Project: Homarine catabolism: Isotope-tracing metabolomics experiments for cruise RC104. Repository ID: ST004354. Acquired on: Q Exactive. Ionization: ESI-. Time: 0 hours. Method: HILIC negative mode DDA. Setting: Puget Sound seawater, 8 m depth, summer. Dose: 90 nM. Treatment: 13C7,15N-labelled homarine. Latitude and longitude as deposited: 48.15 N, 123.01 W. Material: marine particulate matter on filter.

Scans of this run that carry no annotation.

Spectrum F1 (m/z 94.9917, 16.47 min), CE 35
94.992, 17; 76.969, 100

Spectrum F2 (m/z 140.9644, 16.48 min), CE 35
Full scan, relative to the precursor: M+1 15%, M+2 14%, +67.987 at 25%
74.993, 100; 63.961, 6

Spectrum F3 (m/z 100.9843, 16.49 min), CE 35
86.015, 12; 85.092, 11; 80.033, 12; 74.993, 100; 68.952, 12; 63.906, 11; 60.992, 22; 58.029, 49; 56.995, 42

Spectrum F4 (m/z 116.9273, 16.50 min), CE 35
116.927, 100; 99.925, 21; 90.008, 3; 73.028, 4; 59.013, 1

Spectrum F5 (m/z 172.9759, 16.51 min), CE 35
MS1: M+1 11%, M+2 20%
172.976, 90; 154.959, 10; 154.947, 7; 146.071, 3; 146.035, 4; 133.984, 4; 132.983, 100; 132.056, 11; 91.029, 3; 90.970, 16; 74.993, 52; 65.013, 4

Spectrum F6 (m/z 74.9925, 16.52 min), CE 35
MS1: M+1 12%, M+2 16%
74.993, 100

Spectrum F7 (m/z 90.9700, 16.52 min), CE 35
90.970, 100; 85.057, 1; 74.990, 9; 66.036, 1; 50.002, 4

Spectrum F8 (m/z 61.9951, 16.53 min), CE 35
61.995, 35; 61.987, 100; 60.992, 1

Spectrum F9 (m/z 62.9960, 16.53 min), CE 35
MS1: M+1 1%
62.996, 100

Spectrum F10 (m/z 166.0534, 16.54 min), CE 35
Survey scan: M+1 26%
166.054, 100; 124.051, 4; 122.032, 3; 97.039, 2; 82.040, 2; 81.045, 2; 80.964, 4; 79.956, 49; 74.992, 2

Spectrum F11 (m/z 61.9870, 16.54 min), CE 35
61.995, 35; 61.987, 100; 60.992, 1

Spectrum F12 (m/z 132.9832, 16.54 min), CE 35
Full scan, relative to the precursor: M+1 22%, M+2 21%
132.983, 100; 106.040, 2; 93.000, 3; 92.032, 1; 91.029, 2; 74.993, 9; 67.029, 1; 65.013, 2

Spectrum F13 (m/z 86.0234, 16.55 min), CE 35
86.024, 100; 79.171, 7; 79.156, 9; 79.120, 7; 76.438, 7; 66.517, 7; 63.825, 7; 60.847, 6; 56.713, 6; 52.665, 8

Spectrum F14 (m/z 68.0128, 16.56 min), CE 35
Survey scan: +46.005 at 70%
68.013, 100; 65.997, 3; 50.002, 36

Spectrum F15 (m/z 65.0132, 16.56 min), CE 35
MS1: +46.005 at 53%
65.013, 100; 64.969, 1; 64.005, 3

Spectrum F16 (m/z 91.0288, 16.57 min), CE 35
91.029, 100; 76.919, 3; 74.990, 51; 64.018, 5; 61.026, 3; 59.966, 7; 52.015, 4; 50.002, 19

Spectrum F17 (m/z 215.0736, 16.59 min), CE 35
215.074, 100; 192.951, 3; 174.940, 6; 149.116, 13; 148.961, 21; 147.100, 7; 144.008, 4; 144.000, 5; 142.996, 4; 132.983, 3; 93.053, 4; 74.993, 3; 66.965, 21; 65.957, 11

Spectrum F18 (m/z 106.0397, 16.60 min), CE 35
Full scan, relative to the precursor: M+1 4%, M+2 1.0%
106.040, 100; 79.029, 1; 65.013, 14; 64.018, 10

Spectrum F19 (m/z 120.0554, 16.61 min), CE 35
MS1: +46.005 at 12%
120.056, 100; 105.032, 2; 94.992, 4; 93.033, 1; 93.008, 2; 79.029, 4; 65.013, 4; 61.987, 2

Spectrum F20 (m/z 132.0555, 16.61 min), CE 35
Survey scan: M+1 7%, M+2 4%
132.056, 91; 105.045, 32; 93.000, 5; 91.029, 100; 90.034, 4; 90.017, 5; 81.045, 19; 77.013, 4; 74.993, 14; 67.029, 58; 65.013, 13; 64.018, 6

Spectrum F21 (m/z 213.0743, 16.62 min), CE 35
213.078, 100; 157.015, 3; 156.012, 2; 149.116, 13; 148.112, 2; 147.100, 7; 142.004, 5; 141.001, 3; 137.046, 2; 136.043, 3; 93.053, 3; 92.049, 3; 64.969, 21; 63.961, 10

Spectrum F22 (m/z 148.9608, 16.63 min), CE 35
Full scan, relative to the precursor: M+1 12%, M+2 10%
148.961, 100; 106.040, 2; 74.993, 61

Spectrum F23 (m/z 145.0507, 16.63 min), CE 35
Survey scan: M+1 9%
145.051, 46; 118.040, 100; 105.032, 5; 100.925, 28; 77.013, 8

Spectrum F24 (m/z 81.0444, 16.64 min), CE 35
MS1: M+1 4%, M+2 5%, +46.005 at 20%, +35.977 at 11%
81.045, 100; 65.013, 16; 64.018, 6

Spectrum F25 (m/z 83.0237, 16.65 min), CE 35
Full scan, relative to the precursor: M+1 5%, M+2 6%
83.024, 100; 65.013, 1; 56.000, 1

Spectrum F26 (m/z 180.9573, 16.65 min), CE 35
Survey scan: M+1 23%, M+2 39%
180.957, 6; 158.975, 16; 154.039, 3; 140.965, 44; 74.993, 100

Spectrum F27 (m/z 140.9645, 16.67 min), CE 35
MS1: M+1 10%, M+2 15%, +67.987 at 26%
74.993, 100; 63.961, 5

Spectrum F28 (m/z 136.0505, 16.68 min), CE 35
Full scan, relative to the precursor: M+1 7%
136.051, 100; 133.984, 14; 123.017, 14; 118.040, 38; 109.039, 39; 106.040, 30; 104.124, 13; 96.032, 41; 95.024, 25; 94.040, 15; 78.958, 29; 67.029, 26; 65.013, 26; 56.081, 11

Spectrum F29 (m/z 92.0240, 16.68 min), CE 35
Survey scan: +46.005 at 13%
92.024, 68; 65.013, 100; 50.002, 5

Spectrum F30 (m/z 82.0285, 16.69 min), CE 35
82.029, 100; 66.008, 6; 65.997, 8; 64.018, 6; 58.914, 1

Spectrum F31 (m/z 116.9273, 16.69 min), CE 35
116.927, 100; 99.925, 20; 90.009, 3; 73.028, 3; 59.013, 1

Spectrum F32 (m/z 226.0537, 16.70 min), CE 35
226.054, 54; 219.894, 3; 219.882, 5; 199.062, 4; 156.011, 100; 141.000, 23; 93.033, 4; 92.049, 10; 74.993, 4; 64.969, 3; 61.987, 4; 57.033, 93

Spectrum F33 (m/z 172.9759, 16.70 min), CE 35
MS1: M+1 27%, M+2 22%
172.976, 80; 154.959, 10; 154.947, 8; 146.035, 6; 132.983, 100; 132.056, 9; 131.035, 3; 119.024, 4; 91.029, 4; 90.970, 15; 74.993, 47; 65.013, 5

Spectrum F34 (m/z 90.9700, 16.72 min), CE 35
90.970, 100; 86.034, 1; 74.990, 8; 64.018, 1; 59.966, 1; 50.002, 7

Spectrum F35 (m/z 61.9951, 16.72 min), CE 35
61.995, 35; 61.987, 100; 60.992, 1

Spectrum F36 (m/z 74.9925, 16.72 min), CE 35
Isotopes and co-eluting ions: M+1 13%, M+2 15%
74.993, 100

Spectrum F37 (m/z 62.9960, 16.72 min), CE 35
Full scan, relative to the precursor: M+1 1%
62.996, 100

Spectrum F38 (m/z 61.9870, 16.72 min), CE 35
61.995, 34; 61.987, 100

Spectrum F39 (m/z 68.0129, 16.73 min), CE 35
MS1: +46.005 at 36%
68.013, 100; 65.997, 3; 50.002, 35

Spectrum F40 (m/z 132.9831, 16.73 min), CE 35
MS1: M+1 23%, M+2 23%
132.983, 100; 106.040, 2; 93.000, 4; 91.029, 2; 82.040, 1; 74.993, 8; 65.013, 2; 64.018, 1

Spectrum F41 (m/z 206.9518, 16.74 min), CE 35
206.952, 100; 188.941, 1; 148.961, 1; 132.983, 8; 74.993, 1

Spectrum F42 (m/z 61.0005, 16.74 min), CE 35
60.992, 100

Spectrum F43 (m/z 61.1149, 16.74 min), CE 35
60.992, 100

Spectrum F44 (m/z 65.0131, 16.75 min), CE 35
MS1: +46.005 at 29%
65.013, 100; 64.969, 1; 64.005, 3

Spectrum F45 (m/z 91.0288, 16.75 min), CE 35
91.029, 100; 81.091, 2; 74.990, 36; 65.013, 3; 64.018, 4; 59.966, 2; 50.002, 22

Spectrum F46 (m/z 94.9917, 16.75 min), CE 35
94.992, 18; 76.969, 100

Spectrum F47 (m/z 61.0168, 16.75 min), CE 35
60.992, 100

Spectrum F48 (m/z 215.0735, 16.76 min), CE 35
215.074, 100; 192.951, 3; 174.940, 5; 149.115, 13; 148.961, 22; 147.100, 9; 144.008, 5; 144.000, 4; 142.997, 4; 138.038, 3; 93.053, 4; 92.049, 3; 66.965, 22; 65.957, 11

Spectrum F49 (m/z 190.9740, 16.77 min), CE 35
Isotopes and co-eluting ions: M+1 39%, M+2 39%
190.974, 100; 172.964, 1; 164.939, 7; 150.959, 2; 132.983, 2; 108.055, 1; 90.970, 3; 74.993, 1

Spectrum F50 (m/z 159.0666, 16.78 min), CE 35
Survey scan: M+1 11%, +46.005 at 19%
159.067, 75; 132.983, 11; 132.056, 62; 119.048, 23; 118.040, 28; 115.075, 8; 106.040, 84; 93.053, 21; 91.029, 15; 89.013, 11; 78.918, 100; 76.990, 18; 74.993, 80; 65.013, 55

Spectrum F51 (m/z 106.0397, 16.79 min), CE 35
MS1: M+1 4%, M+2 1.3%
106.040, 100; 88.105, 1; 84.119, 1; 79.029, 1; 65.013, 14; 64.018, 10; 62.056, 1

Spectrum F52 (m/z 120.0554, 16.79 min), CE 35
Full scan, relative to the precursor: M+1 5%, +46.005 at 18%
120.056, 100; 105.032, 1; 94.992, 3; 93.008, 3; 92.024, 1; 79.029, 4; 65.997, 2; 65.013, 4; 64.026, 1; 61.987, 2; 51.003, 1; 50.063, 1

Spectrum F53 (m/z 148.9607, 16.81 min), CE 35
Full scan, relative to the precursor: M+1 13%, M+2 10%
148.961, 100; 106.040, 2; 74.993, 59

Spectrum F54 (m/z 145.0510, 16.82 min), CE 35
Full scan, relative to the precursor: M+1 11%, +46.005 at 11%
145.051, 40; 142.004, 4; 121.891, 5; 118.040, 100; 100.925, 26; 77.013, 11; 64.018, 6

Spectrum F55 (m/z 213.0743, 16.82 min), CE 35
213.078, 100; 157.015, 2; 156.011, 2; 149.116, 12; 148.112, 1; 147.100, 7; 142.004, 4; 141.001, 3; 137.046, 2; 136.043, 3; 93.053, 3; 92.049, 3; 64.969, 22; 63.961, 9

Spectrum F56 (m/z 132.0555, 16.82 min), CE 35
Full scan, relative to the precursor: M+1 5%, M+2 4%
132.056, 89; 105.045, 31; 93.000, 5; 91.029, 100; 90.017, 4; 81.045, 20; 74.993, 20; 67.029, 69; 65.013, 20; 64.018, 8; 58.029, 3; 50.002, 6

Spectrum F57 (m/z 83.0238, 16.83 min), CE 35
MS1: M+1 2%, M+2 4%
83.024, 100; 68.000, 1; 65.997, 1; 65.013, 1

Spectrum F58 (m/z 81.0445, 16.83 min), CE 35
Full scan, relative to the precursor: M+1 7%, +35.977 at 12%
81.045, 100; 65.013, 18; 64.018, 5; 59.998, 1; 56.920, 1

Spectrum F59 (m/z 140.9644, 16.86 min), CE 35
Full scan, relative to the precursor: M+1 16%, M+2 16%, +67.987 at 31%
74.993, 100; 63.961, 5

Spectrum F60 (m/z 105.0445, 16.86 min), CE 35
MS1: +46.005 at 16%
105.045, 100; 73.078, 2; 65.013, 5; 64.018, 27

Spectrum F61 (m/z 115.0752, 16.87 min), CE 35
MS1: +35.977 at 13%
115.075, 100; 97.930, 21; 89.013, 5; 74.993, 54; 73.039, 19; 71.049, 12; 71.013, 5; 68.977, 4

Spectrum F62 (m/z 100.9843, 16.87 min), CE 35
81.021, 15; 75.111, 14; 74.993, 100; 60.992, 18; 58.029, 57; 56.995, 27

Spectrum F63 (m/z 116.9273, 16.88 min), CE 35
116.927, 100; 99.925, 20; 90.009, 2; 73.028, 3; 59.013, 1

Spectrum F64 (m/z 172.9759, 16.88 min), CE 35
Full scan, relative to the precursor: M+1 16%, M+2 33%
172.976, 84; 154.959, 11; 154.947, 8; 146.035, 5; 133.984, 3; 132.983, 100; 132.056, 8; 119.024, 4; 90.970, 15; 74.993, 49; 65.013, 4

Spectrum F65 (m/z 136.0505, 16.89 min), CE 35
136.050, 100; 133.984, 24; 125.027, 12; 118.040, 40; 109.040, 34; 106.978, 13; 106.040, 26; 96.032, 37; 95.024, 18; 94.040, 16; 81.045, 19; 78.958, 29; 67.029, 26; 65.013, 20

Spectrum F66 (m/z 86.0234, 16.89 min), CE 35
86.023, 100; 79.452, 7; 72.383, 7; 60.423, 6; 54.747, 7

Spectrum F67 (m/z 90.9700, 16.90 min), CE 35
90.970, 100; 74.990, 11; 73.967, 1; 64.018, 1; 59.966, 1; 55.964, 1; 50.002, 5

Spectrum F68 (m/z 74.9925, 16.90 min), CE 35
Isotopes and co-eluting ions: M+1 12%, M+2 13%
74.993, 100

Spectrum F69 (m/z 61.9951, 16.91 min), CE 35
61.995, 37; 61.987, 100; 60.992, 1

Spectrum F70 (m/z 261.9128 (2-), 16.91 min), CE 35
270.918, 48; 261.913, 100; 258.429, 36; 257.929, 88; 248.924, 18; 244.939, 53; 236.435, 13; 235.933, 41; 231.949, 13; 224.943, 24; 222.943, 16; 215.937, 18; 74.993, 33; 60.992, 14

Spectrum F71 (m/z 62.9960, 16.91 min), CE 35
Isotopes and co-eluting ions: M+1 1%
62.996, 100; 60.992, 1

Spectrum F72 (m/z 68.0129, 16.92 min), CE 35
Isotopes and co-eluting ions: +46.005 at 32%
68.013, 100; 65.997, 4; 50.002, 39

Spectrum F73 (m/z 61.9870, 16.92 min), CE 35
61.995, 36; 61.987, 100; 60.992, 1

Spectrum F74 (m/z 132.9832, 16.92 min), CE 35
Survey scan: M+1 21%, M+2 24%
132.983, 100; 106.040, 2; 93.000, 3; 92.032, 1; 92.024, 1; 91.029, 2; 74.993, 9; 67.029, 1; 65.013, 2

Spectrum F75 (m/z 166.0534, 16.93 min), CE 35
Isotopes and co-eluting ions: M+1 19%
166.053, 100; 150.009, 2; 124.050, 4; 122.031, 2; 97.039, 3; 82.040, 2; 80.964, 6; 79.956, 48; 74.993, 2; 60.086, 2

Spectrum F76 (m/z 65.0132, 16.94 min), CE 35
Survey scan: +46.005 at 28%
65.013, 100; 64.969, 1; 64.005, 3

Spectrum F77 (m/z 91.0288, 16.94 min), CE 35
91.029, 100; 74.990, 65; 50.002, 28

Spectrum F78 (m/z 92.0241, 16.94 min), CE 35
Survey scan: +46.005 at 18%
92.024, 59; 65.013, 100; 50.002, 8

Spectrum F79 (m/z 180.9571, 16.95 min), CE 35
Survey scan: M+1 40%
180.957, 4; 158.975, 14; 140.965, 45; 74.993, 100

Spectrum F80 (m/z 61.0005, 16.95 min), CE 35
60.992, 100

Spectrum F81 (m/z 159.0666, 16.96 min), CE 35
159.067, 58; 135.981, 11; 132.983, 10; 132.056, 51; 119.048, 20; 118.040, 24; 106.040, 80; 93.053, 15; 91.029, 10; 90.970, 12; 78.918, 100; 76.990, 19; 74.993, 99; 65.013, 50

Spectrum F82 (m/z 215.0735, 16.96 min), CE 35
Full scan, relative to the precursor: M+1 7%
215.074, 100; 192.951, 4; 174.940, 5; 159.011, 4; 149.115, 15; 148.961, 22; 147.100, 9; 144.008, 5; 144.000, 5; 142.996, 4; 93.053, 4; 92.049, 3; 66.965, 25; 65.957, 11

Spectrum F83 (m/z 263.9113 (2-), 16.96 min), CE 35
259.927, 47; 251.422, 30; 250.923, 81; 250.908, 51; 250.412, 35; 238.432, 36; 237.932, 100; 237.920, 24; 228.927, 29; 225.443, 33; 224.942, 71; 219.072, 28; 215.937, 46; 202.947, 23

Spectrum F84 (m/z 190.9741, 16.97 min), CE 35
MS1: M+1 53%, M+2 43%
190.974, 100; 164.939, 6; 150.958, 2; 132.983, 2; 111.007, 1; 108.055, 1; 90.970, 2; 74.993, 1

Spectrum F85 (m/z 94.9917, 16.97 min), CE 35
94.992, 22; 76.969, 100

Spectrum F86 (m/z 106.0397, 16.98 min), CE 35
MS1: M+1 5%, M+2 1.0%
106.040, 100; 79.029, 1; 65.013, 15; 64.018, 10

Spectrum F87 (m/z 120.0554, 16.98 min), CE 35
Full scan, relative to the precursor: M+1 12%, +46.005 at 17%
120.056, 100; 105.032, 1; 94.992, 3; 93.033, 1; 93.008, 1; 79.029, 3; 75.924, 1; 65.997, 2; 65.013, 2; 61.987, 2; 52.040, 1

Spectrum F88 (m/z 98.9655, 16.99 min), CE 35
98.963, 100; 58.029, 21

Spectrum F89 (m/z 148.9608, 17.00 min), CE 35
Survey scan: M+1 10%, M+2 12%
148.961, 100; 106.040, 2; 74.993, 59

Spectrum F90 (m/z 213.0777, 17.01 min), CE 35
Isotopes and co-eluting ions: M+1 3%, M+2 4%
213.078, 100; 157.015, 2; 156.011, 2; 149.115, 11; 148.112, 1; 147.100, 7; 142.004, 5; 141.001, 4; 137.046, 2; 136.043, 2; 93.053, 3; 92.049, 3; 64.969, 20; 63.961, 9

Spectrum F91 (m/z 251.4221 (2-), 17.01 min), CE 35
276.943, 78; 268.964, 51; 251.423, 39; 238.931, 61; 238.433, 83; 237.932, 43; 225.942, 100; 225.443, 85; 224.943, 42; 216.937, 75; 216.437, 53; 215.937, 42; 203.447, 40; 74.993, 43
